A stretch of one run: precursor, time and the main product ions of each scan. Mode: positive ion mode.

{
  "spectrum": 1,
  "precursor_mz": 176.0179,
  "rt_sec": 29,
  "mz": [56.9684, 60.9894, 63.0048, 72.9885, 78.9986, 86.0194, 88.9825, 97.0084, 106.9921, 116.9761, 120.0236, 125.0022, 130.0073, 134.9863, 143.0122, 148.0177, 152.9965, 158.0016],
  "rel_int": [0.01, 0.01, 0.05, 0.04, 0.27, 0.01, 0.04, 1.00, 0.78, 0.43, 0.02, 0.44, 0.05, 0.03, 0.02, 0.07, 0.04, 0.03]
}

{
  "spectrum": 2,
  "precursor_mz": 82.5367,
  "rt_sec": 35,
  "mz": [59.0017, 60.9980, 71.0311, 72.0307, 78.0337, 80.0358, 81.0349],
  "rel_int": [0.03, 0.03, 0.31, 0.06, 0.09, 1.00, 0.15]
}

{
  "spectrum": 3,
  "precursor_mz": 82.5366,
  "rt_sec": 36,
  "mz": [59.0009, 60.9974, 71.0313, 72.0301, 80.0362, 81.0352],
  "rel_int": [0.08, 0.01, 0.38, 0.08, 1.00, 0.23]
}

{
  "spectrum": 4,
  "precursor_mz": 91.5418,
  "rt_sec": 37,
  "mz": [56.9683, 60.9984, 62.0269, 71.0313, 72.0303, 77.0100, 78.0346, 80.0360, 81.0351, 82.0152, 83.0393, 89.0408],
  "rel_int": [0.14, 0.01, 0.04, 0.50, 0.05, 0.04, 0.01, 1.00, 0.11, 0.07, 0.01, 0.14]
}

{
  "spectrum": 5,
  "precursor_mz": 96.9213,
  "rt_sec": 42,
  "mz": [56.0534, 59.0010, 77.0102, 80.9480, 92.0440, 95.0200, 96.9225],
  "rel_int": [0.10, 0.18, 0.16, 0.14, 0.05, 1.00, 0.22]
}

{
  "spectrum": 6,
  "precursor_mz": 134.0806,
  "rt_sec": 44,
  "mz": [56.9683, 58.0685, 59.0720, 62.0630, 71.0314, 72.0828, 73.0303, 74.0617, 80.0361, 81.0349, 82.0157, 83.0392, 89.0408, 92.0440, 94.0458, 100.0253, 116.0705, 117.0781, 118.0345, 132.1013, 134.0806],
  "rel_int": [0.02, 1.00, 0.02, 0.06, 0.13, 0.08, 0.04, 0.02, 0.32, 0.04, 0.02, 0.04, 0.04, 0.03, 0.03, 0.02, 0.04, 0.04, 0.03, 0.01, 0.11]
}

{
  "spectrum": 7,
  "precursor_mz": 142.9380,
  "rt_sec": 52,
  "mz": [56.9684, 58.0686, 62.9316, 70.0151, 71.9546, 72.0822, 79.0199, 80.9491, 81.0155, 82.9457, 84.0823, 88.0243, 90.0209, 95.0196, 97.0294, 98.0969, 99.0249, 100.0335, 101.0036, 102.0132, 104.0093, 109.0377, 110.0092, 111.0395, 118.0341, 120.0238, 121.9654, 138.9897],
  "rel_int": [0.29, 0.15, 0.02, 0.02, 0.01, 0.01, 0.10, 0.03, 0.01, 0.02, 0.14, 0.65, 0.02, 0.03, 1.00, 0.01, 0.02, 0.04, 0.02, 0.02, 0.01, 0.02, 0.01, 0.04, 0.10, 0.07, 0.04, 0.01]
}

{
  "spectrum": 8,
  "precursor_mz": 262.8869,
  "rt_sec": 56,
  "mz": [80.9494, 85.0293, 97.0092, 122.0193, 130.0067, 136.9209, 138.9896, 142.9377, 146.9602, 148.0169, 154.9304, 156.9992, 160.9490, 164.9195, 166.9125, 174.9906, 178.9821, 190.9514, 192.9769, 195.9582, 196.9570, 203.1238, 205.0663, 205.9620, 208.9629, 210.9872, 213.9680, 214.9728, 216.9354, 220.9708, 222.9653, 227.9735, 238.9827, 240.9787, 260.9587, 261.1298],
  "rel_int": [0.15, 0.09, 0.05, 0.08, 0.14, 0.12, 0.08, 0.20, 0.05, 0.22, 0.11, 0.04, 0.04, 1.00, 0.04, 0.04, 0.04, 0.11, 0.06, 0.04, 0.08, 0.04, 0.04, 0.11, 0.22, 0.05, 0.06, 0.04, 0.04, 0.11, 0.09, 0.05, 0.04, 0.04, 0.07, 0.14]
}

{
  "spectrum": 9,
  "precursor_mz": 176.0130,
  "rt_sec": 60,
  "mz": [56.9681, 63.0048, 72.9883, 78.9987, 86.0189, 88.9826, 97.0084, 100.0252, 105.0039, 106.9921, 110.0087, 115.0185, 116.9760, 118.0355, 120.0231, 123.0136, 125.0022, 128.0182, 130.0076, 134.9858, 143.0121, 146.0291, 147.0298, 148.0177, 151.0078, 152.9962, 158.0018, 176.0127],
  "rel_int": [0.02, 0.03, 0.04, 0.20, 0.02, 0.05, 1.00, 0.01, 0.01, 0.99, 0.04, 0.01, 0.58, 0.03, 0.03, 0.05, 0.80, 0.04, 0.07, 0.04, 0.07, 0.07, 0.01, 0.14, 0.02, 0.07, 0.04, 0.04]
}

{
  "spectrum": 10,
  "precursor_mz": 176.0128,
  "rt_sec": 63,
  "mz": [63.0050, 72.9884, 78.9985, 86.0192, 88.9826, 97.0083, 99.0050, 105.0039, 106.9921, 110.0090, 115.0194, 116.9761, 117.9791, 118.0347, 120.0236, 123.0134, 125.0022, 126.0052, 128.0189, 130.0075, 132.9967, 134.9864, 143.0122, 146.0291, 148.0178, 151.0074, 152.9967, 156.9631, 158.0020, 176.0124],
  "rel_int": [0.03, 0.03, 0.22, 0.02, 0.05, 1.00, 0.01, 0.02, 0.98, 0.03, 0.01, 0.57, 0.01, 0.02, 0.04, 0.05, 0.75, 0.01, 0.04, 0.09, 0.01, 0.05, 0.06, 0.07, 0.15, 0.02, 0.07, 0.01, 0.04, 0.04]
}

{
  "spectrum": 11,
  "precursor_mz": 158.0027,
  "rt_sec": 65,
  "mz": [55.0590, 56.9684, 58.0687, 59.0521, 71.9526, 82.0161, 84.9608, 95.0873, 97.0088, 97.9921, 99.9802, 102.0913, 102.9711, 103.0543, 106.9913, 110.9970, 112.9724, 113.0196, 116.0019, 116.9774, 117.9913, 120.9801, 122.0179, 123.0146, 123.1168, 125.0029, 130.9815, 131.9731, 134.0132, 136.0005, 137.0036, 138.9906, 139.9936, 143.0118, 148.0159, 152.9965],
  "rel_int": [0.09, 1.00, 0.49, 0.06, 0.06, 0.08, 0.68, 0.05, 0.22, 0.11, 0.21, 0.07, 0.07, 0.05, 0.10, 0.07, 0.06, 0.09, 0.05, 0.08, 0.12, 0.09, 0.05, 0.19, 0.07, 0.16, 0.11, 0.05, 0.10, 0.33, 0.04, 0.97, 0.05, 0.06, 0.05, 0.05]
}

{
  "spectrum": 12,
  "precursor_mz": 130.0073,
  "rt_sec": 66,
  "mz": [55.0250, 56.9681, 57.0722, 67.9984, 72.0455, 72.9397, 78.0010, 79.0197, 80.9458, 81.9392, 84.0808, 87.0055, 88.0244, 92.9032, 95.0131, 96.0103, 97.0291, 101.0305, 102.0206, 105.0157, 108.9578, 110.0201, 110.9963, 112.1017, 113.9638, 116.0192, 117.0347, 123.0128, 126.9694],
  "rel_int": [0.03, 0.34, 0.04, 0.02, 0.02, 0.03, 0.08, 0.10, 0.02, 0.02, 0.03, 0.70, 0.17, 0.02, 0.06, 1.00, 0.35, 0.01, 0.02, 0.20, 0.10, 0.07, 0.04, 0.02, 0.29, 0.02, 0.02, 0.09, 0.05]
}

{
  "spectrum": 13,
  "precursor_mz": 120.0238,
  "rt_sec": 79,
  "mz": [56.9685, 58.0688, 59.0760, 60.0478, 60.9896, 78.9987, 79.0235, 82.0160, 88.0247, 91.0542, 95.0190, 97.0084, 99.0033, 102.0137, 111.0234, 115.0179, 118.0345, 120.0236],
  "rel_int": [0.05, 0.05, 0.01, 0.02, 0.03, 0.04, 0.02, 0.01, 0.10, 0.02, 0.04, 1.00, 0.02, 0.12, 0.02, 0.02, 0.04, 0.29]
}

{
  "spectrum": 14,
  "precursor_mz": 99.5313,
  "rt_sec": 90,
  "mz": [56.9686, 60.0477, 78.9982, 82.9900, 88.0237, 95.0187, 97.0082],
  "rel_int": [0.09, 0.48, 0.04, 0.04, 0.05, 0.04, 1.00]
}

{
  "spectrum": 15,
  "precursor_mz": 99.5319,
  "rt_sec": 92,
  "mz": [55.0579, 56.9680, 60.0476, 62.9314, 78.9979, 80.9936, 97.0088],
  "rel_int": [0.06, 0.14, 0.36, 0.05, 0.07, 0.07, 1.00]
}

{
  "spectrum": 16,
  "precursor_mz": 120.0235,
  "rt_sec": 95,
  "mz": [56.9683, 58.0685, 60.0476, 60.9895, 78.9987, 84.9605, 88.0242, 95.0204, 97.0083, 99.0031, 102.0134, 115.0181, 118.0349, 120.0233],
  "rel_int": [0.05, 0.03, 0.02, 0.02, 0.06, 0.03, 0.14, 0.01, 1.00, 0.01, 0.06, 0.03, 0.03, 0.29]
}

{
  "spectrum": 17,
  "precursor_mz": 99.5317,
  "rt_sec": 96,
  "mz": [55.0215, 56.9688, 59.0522, 60.0474, 70.0155, 80.9747, 95.0196, 97.0085],
  "rel_int": [0.06, 0.22, 0.26, 0.55, 0.03, 0.13, 0.05, 1.00]
}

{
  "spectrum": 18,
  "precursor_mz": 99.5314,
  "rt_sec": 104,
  "mz": [56.9682, 59.0519, 60.0478, 72.0817, 80.9744, 97.0082],
  "rel_int": [0.13, 0.16, 0.24, 0.03, 0.04, 1.00]
}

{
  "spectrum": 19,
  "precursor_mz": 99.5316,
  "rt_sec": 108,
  "mz": [56.9692, 59.0529, 60.0477, 69.0362, 80.9748, 82.9899, 86.0266, 97.0082],
  "rel_int": [0.09, 0.18, 0.30, 0.02, 0.08, 0.03, 0.03, 1.00]
}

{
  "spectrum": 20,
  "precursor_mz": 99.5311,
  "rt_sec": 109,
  "mz": [56.9682, 59.0523, 60.0476, 64.9292, 78.9987, 80.9735, 82.0676, 97.0085],
  "rel_int": [0.12, 0.11, 0.26, 0.02, 0.07, 0.06, 0.02, 1.00]
}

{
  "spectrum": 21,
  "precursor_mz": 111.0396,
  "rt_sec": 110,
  "mz": [56.9682, 68.9985, 74.9768, 78.0005, 87.0050, 88.0244, 92.9867, 95.0220, 96.0101, 97.0286, 108.9578],
  "rel_int": [1.00, 0.02, 0.07, 0.02, 0.11, 0.08, 0.02, 0.02, 0.17, 0.11, 0.04]
}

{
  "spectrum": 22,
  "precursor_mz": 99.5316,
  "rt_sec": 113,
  "mz": [56.9686, 58.0693, 60.0480, 62.9331, 73.0672, 80.9745, 97.0087],
  "rel_int": [0.13, 0.06, 0.23, 0.05, 0.02, 0.05, 1.00]
}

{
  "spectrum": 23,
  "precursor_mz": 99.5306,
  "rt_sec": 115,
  "mz": [56.9684, 59.0533, 60.0472, 71.0507, 80.9928, 88.0244, 97.0088],
  "rel_int": [0.14, 0.14, 0.49, 0.03, 0.04, 0.05, 1.00]
}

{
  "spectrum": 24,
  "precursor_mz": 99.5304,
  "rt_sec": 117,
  "mz": [56.9685, 59.0518, 60.0477, 78.9981, 97.0086],
  "rel_int": [0.11, 0.19, 0.25, 0.08, 1.00]
}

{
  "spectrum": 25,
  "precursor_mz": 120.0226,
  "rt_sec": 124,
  "mz": [56.9683, 59.0765, 60.9889, 78.9985, 88.0248, 97.0087, 99.0048, 102.0139, 115.0196, 118.0866, 120.0232],
  "rel_int": [0.10, 0.02, 0.02, 0.06, 0.10, 1.00, 0.02, 0.12, 0.01, 0.03, 0.30]
}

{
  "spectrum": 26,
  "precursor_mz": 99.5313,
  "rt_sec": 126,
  "mz": [55.0572, 56.9680, 59.0524, 60.0472, 62.9319, 80.9749, 95.0200, 97.0083],
  "rel_int": [0.04, 0.13, 0.30, 0.12, 0.06, 0.11, 0.03, 1.00]
}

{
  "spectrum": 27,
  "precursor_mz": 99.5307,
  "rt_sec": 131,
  "mz": [46.0706, 56.9686, 59.0524, 60.0467, 64.9303, 82.9910, 97.0084],
  "rel_int": [0.03, 0.20, 0.11, 0.29, 0.05, 0.04, 1.00]
}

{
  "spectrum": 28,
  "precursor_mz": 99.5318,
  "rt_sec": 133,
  "mz": [55.0590, 56.9682, 60.0476, 62.9318, 64.9314, 80.9756, 88.0242, 97.0080],
  "rel_int": [0.06, 0.21, 0.29, 0.04, 0.04, 0.06, 0.02, 1.00]
}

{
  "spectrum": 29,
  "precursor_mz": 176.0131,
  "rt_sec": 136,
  "mz": [63.0050, 72.9884, 78.9986, 86.0194, 88.9824, 97.0085, 106.9923, 116.9762, 120.0237, 125.0024, 130.0072, 134.9863, 143.0126, 148.0177, 152.9966, 158.0018, 176.0123],
  "rel_int": [0.06, 0.04, 0.28, 0.01, 0.04, 1.00, 0.82, 0.45, 0.02, 0.46, 0.05, 0.03, 0.02, 0.07, 0.04, 0.03, 0.03]
}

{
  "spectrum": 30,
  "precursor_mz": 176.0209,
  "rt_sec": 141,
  "mz": [56.9685, 60.9894, 63.0049, 72.9886, 78.9987, 86.0191, 88.9825, 97.0085, 106.9923, 116.9762, 120.0237, 125.0023, 130.0076, 134.9863, 143.0126, 148.0179, 152.9968, 158.0019],
  "rel_int": [0.01, 0.02, 0.06, 0.04, 0.29, 0.01, 0.04, 1.00, 0.89, 0.49, 0.02, 0.47, 0.06, 0.03, 0.03, 0.08, 0.04, 0.03]
}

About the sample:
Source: Taonia atomaria
Instrument: LCMS-qTOF
Preparation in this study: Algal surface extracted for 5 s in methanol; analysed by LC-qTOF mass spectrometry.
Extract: methanol, 5 s surface dip
Material: algal surface extract
Data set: Taonia atomaria EMPREINTES project
Tags: Seaweed Surface Metabolomics
Repository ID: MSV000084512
